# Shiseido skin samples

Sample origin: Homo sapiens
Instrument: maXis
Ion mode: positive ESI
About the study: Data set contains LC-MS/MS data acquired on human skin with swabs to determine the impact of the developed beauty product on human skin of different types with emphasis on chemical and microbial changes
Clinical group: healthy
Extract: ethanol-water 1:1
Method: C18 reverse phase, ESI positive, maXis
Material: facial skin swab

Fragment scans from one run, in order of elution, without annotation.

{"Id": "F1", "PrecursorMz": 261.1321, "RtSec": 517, "peaks": [[261.1326, 1000], [235.1490, 104], [184.8956, 75], [219.0909, 68], [236.9014, 63], [253.9047, 62]]}

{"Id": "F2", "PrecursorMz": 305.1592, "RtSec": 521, "peaks": [[305.1602, 1000], [281.8997, 125], [258.8884, 62], [216.0780, 52], [290.1238, 49], [283.8922, 41], [226.8825, 39], [268.0886, 38], [263.8846, 30], [178.1103, 13], [260.1160, 13]]}

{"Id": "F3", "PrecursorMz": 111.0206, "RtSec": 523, "peaks": [[93.0742, 1000], [88.0026, 706]]}

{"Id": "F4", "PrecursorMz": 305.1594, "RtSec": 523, "peaks": [[305.1559, 1000], [263.8943, 73], [303.1809, 50], [302.3482, 43], [286.8192, 37], [303.3716, 27], [239.8840, 18]]}

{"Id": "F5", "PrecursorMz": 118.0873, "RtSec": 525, "peaks": [[118.0862, 1000], [118.1264, 195], [118.1191, 160]]}

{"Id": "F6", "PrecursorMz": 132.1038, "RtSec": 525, "peaks": [[132.1021, 1000], [115.9664, 143], [114.9867, 128], [86.0977, 101], [116.9707, 83], [107.0045, 67]]}

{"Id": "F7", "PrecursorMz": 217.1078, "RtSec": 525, "peaks": [[142.6544, 1000]]}

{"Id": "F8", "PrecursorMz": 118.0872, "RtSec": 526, "peaks": [[118.0873, 1000]]}

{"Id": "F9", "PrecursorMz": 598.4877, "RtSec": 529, "peaks": [[598.4809, 1000], [228.1212, 142], [334.2646, 131], [512.9554, 131], [291.2748, 129], [543.3112, 129], [596.4677, 127], [335.2910, 124], [147.1151, 120], [552.3127, 109], [359.2242, 108], [439.2001, 106], [595.4977, 106], [325.2839, 95]]}

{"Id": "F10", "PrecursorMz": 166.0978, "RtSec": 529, "peaks": [[166.1010, 1000], [111.0655, 134], [124.0868, 99]]}

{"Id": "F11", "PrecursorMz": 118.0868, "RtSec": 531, "peaks": [[118.0868, 1000]]}

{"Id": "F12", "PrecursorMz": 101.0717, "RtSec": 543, "peaks": [[101.0699, 1000], [100.5127, 377], [100.9578, 236], [101.4031, 57]]}

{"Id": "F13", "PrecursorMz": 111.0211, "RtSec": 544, "peaks": [[88.0060, 1000], [108.8663, 192]]}

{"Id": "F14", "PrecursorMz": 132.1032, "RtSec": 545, "peaks": [[115.9648, 1000], [101.0122, 564]]}

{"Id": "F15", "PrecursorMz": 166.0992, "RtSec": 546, "peaks": [[166.1008, 1000], [125.0813, 271], [126.1019, 188], [149.0882, 108]]}

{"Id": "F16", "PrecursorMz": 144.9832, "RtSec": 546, "peaks": [[121.9675, 1000], [103.9564, 330], [102.0648, 168], [122.9632, 37]]}

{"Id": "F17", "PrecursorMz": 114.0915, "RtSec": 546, "peaks": [[114.0935, 1000], [114.0679, 394], [113.0698, 374], [114.1165, 224], [114.1538, 147], [114.0417, 50]]}

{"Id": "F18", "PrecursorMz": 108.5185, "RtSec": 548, "peaks": [[108.5167, 1000], [100.5110, 719]]}

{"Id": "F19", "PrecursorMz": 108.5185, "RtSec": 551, "peaks": [[99.5112, 1000]]}

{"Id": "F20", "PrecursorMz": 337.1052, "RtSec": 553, "peaks": [[337.1014, 1000], [95.0892, 206], [190.0732, 206], [135.0420, 178], [237.0489, 149], [221.1325, 113], [235.1308, 106]]}

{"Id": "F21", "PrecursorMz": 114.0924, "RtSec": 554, "peaks": [[114.0907, 1000], [113.0771, 177], [114.0540, 152]]}

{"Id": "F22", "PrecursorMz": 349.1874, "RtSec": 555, "peaks": [[181.0752, 1000], [151.0952, 769], [332.7846, 671]]}

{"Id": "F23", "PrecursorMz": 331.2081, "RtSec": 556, "peaks": [[331.2106, 1000], [153.0962, 351], [285.8174, 307], [329.1997, 297], [238.0926, 287], [239.9612, 284], [284.8145, 274], [302.8216, 172], [162.9083, 162], [308.8385, 91]]}

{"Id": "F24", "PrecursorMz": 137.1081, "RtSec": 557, "peaks": [[137.1082, 1000], [121.0733, 115]]}

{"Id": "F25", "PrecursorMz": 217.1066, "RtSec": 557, "peaks": [[217.1044, 1000], [134.0922, 155], [172.0444, 98]]}

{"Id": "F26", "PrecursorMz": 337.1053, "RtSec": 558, "peaks": [[337.1086, 1000], [289.1296, 216], [228.0330, 211], [319.2846, 174], [320.2906, 172], [335.2272, 169], [325.2484, 161], [303.3133, 145], [295.8893, 92], [328.3892, 45]]}

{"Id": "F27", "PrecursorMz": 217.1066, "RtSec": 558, "peaks": [[217.1041, 1000], [139.0638, 163], [200.1037, 123], [180.8339, 26]]}

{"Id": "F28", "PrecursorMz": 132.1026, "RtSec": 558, "peaks": [[132.1040, 1000], [100.0140, 986], [115.9653, 709], [86.1041, 489], [101.0128, 475], [124.9676, 475], [117.9582, 300], [110.0005, 124]]}

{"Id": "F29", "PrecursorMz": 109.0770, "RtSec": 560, "peaks": [[109.0739, 1000], [99.5113, 369], [88.8366, 30]]}

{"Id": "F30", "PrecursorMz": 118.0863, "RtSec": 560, "peaks": [[118.0860, 1000], [118.1107, 338]]}

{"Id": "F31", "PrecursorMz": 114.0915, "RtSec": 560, "peaks": [[114.0922, 1000], [97.0612, 155]]}

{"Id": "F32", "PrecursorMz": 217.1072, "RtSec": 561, "peaks": [[217.1065, 1000], [174.1044, 289]]}

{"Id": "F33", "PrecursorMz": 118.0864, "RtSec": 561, "peaks": [[118.0848, 1000]]}

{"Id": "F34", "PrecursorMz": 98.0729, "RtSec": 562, "peaks": [[98.0742, 1000], [85.4707, 48]]}

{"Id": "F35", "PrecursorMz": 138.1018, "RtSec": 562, "peaks": [[138.1040, 1000], [122.0629, 775]]}

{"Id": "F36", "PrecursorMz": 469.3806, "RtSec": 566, "peaks": [[469.3761, 1000], [287.1707, 646], [458.7949, 229], [400.8043, 218], [363.9912, 207], [315.1636, 198], [466.4520, 147], [216.9210, 142], [288.1771, 133], [450.4217, 133], [308.9679, 85]]}

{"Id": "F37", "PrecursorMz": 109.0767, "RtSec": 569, "peaks": [[109.0780, 1000], [108.0552, 294], [108.0812, 138]]}

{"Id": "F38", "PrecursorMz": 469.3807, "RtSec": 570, "peaks": [[469.3784, 1000], [287.1730, 597], [131.1618, 138], [190.9058, 99], [104.9684, 88], [234.8960, 79], [315.1097, 42]]}

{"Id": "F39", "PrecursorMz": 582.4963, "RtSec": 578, "peaks": [[334.2729, 1000], [282.2993, 755], [163.1499, 534], [335.2781, 491], [95.0883, 479], [142.0864, 430], [564.4722, 405], [283.2566, 399], [109.0989, 374], [302.1458, 344], [304.2613, 331], [564.9655, 313], [365.2821, 301], [419.1369, 294]]}

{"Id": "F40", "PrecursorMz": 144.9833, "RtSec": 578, "peaks": [[144.9805, 1000], [121.9681, 754], [103.9586, 113], [123.9639, 111], [103.9452, 92]]}

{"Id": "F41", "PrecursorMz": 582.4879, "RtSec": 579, "peaks": [[582.4850, 1000], [334.2731, 214], [184.1314, 162], [539.7642, 145], [364.2813, 138], [91.0492, 123], [232.2202, 123], [564.6053, 120], [198.1449, 106], [526.3145, 106], [220.1963, 99], [163.1667, 94], [450.1896, 93], [416.7809, 86]]}

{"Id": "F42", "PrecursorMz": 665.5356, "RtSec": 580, "peaks": [[665.5305, 1000], [662.5855, 62], [80.9501, 60], [243.1771, 58], [115.1081, 49], [219.1736, 49], [310.2822, 49], [497.3450, 47], [516.3350, 45], [661.6103, 44], [663.9700, 44], [380.7602, 42], [317.1924, 40], [311.3176, 40]]}

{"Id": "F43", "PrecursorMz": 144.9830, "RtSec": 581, "peaks": [[144.9857, 1000], [121.9697, 910], [103.9548, 473], [122.9652, 92], [131.9634, 86], [104.9515, 77], [122.1364, 30]]}

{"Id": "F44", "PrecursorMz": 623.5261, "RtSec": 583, "peaks": [[623.5247, 1000], [404.1179, 76], [287.9478, 68], [563.3699, 66], [273.1295, 65], [439.8604, 56], [314.2690, 55], [621.4389, 49], [352.9485, 47], [621.5069, 45], [620.9617, 23]]}

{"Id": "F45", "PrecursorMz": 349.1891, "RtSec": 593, "peaks": [[349.1849, 1000], [347.2796, 154], [322.9777, 132], [346.7685, 102], [333.2211, 28]]}

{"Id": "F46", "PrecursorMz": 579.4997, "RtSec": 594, "peaks": [[579.4960, 1000], [164.9214, 546], [210.9313, 188], [439.2221, 103], [577.5517, 97], [409.1997, 96], [175.9554, 95], [512.2829, 95], [530.3353, 89], [218.9213, 78], [563.5475, 78], [241.0981, 74], [243.2088, 73], [576.5237, 63]]}

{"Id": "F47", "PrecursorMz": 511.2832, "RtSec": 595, "peaks": [[142.9364, 1000], [160.9454, 198], [509.5049, 165], [309.0067, 119], [226.9562, 117], [336.8078, 99], [509.2695, 98], [319.1917, 96], [227.9641, 78], [275.1640, 74], [507.8322, 63]]}

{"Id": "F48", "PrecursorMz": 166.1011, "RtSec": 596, "peaks": [[166.0990, 1000], [124.0862, 520], [120.0826, 224], [149.0693, 188], [150.0698, 188], [148.0805, 186], [83.0615, 176], [125.0718, 153]]}

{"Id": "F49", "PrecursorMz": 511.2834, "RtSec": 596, "peaks": [[142.9388, 1000], [511.2844, 122], [489.8081, 117], [448.8156, 100], [508.3317, 97], [325.2457, 85], [160.9521, 82], [184.8822, 82], [311.0048, 82], [353.2048, 80], [353.8573, 75], [318.9145, 74], [306.8871, 73], [422.8362, 68]]}

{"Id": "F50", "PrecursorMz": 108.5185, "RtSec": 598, "peaks": [[98.0140, 1000], [86.0070, 207], [96.0087, 168], [97.9466, 152], [87.0033, 138], [89.9629, 135], [89.9499, 123], [91.0237, 121], [97.0280, 101], [98.9608, 95], [94.9424, 51], [98.9381, 44]]}

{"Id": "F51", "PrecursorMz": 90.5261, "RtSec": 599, "peaks": [[88.0244, 1000], [79.0156, 146], [90.5250, 134], [79.2779, 44], [79.9893, 38], [88.7901, 36]]}

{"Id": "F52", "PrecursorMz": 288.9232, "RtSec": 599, "peaks": [[266.9144, 1000], [284.9276, 445], [255.9207, 420], [230.8896, 378], [265.9189, 374], [283.9303, 363], [268.9123, 299], [174.8953, 290], [248.8967, 265], [84.9594, 229], [270.9024, 224], [261.9301, 220], [256.8860, 205], [210.9230, 203]]}

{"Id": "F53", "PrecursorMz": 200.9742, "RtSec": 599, "peaks": [[200.9702, 1000], [161.9690, 757], [159.9659, 613], [177.9580, 340], [185.9553, 313], [154.0218, 304], [126.9673, 266], [150.9324, 243], [132.9704, 234], [158.0015, 234], [139.8889, 225], [156.9537, 223], [115.9617, 221], [179.9803, 221]]}

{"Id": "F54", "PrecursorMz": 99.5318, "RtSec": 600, "peaks": [[88.0221, 1000], [79.0183, 966], [97.0284, 812], [97.0095, 473], [96.0102, 463], [87.0040, 253], [91.0261, 183], [90.0090, 168], [89.0008, 167], [98.0072, 165], [88.0059, 149], [88.1130, 54]]}

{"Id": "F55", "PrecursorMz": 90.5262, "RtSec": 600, "peaks": [[88.0233, 1000], [79.0180, 572], [79.9951, 152], [79.0688, 143]]}

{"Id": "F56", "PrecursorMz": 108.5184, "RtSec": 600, "peaks": [[90.9477, 1000], [87.0040, 562], [96.0077, 257], [98.0141, 228], [100.0115, 175], [97.0317, 174], [106.0099, 150], [88.0053, 129], [105.0153, 109], [100.9430, 101], [89.9370, 80]]}

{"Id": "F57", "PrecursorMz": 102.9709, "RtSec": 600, "peaks": [[84.9591, 1000], [102.9698, 515], [88.0244, 328], [97.0282, 195], [79.0171, 140], [85.0043, 89], [91.0264, 66], [85.9639, 63], [99.0232, 63]]}
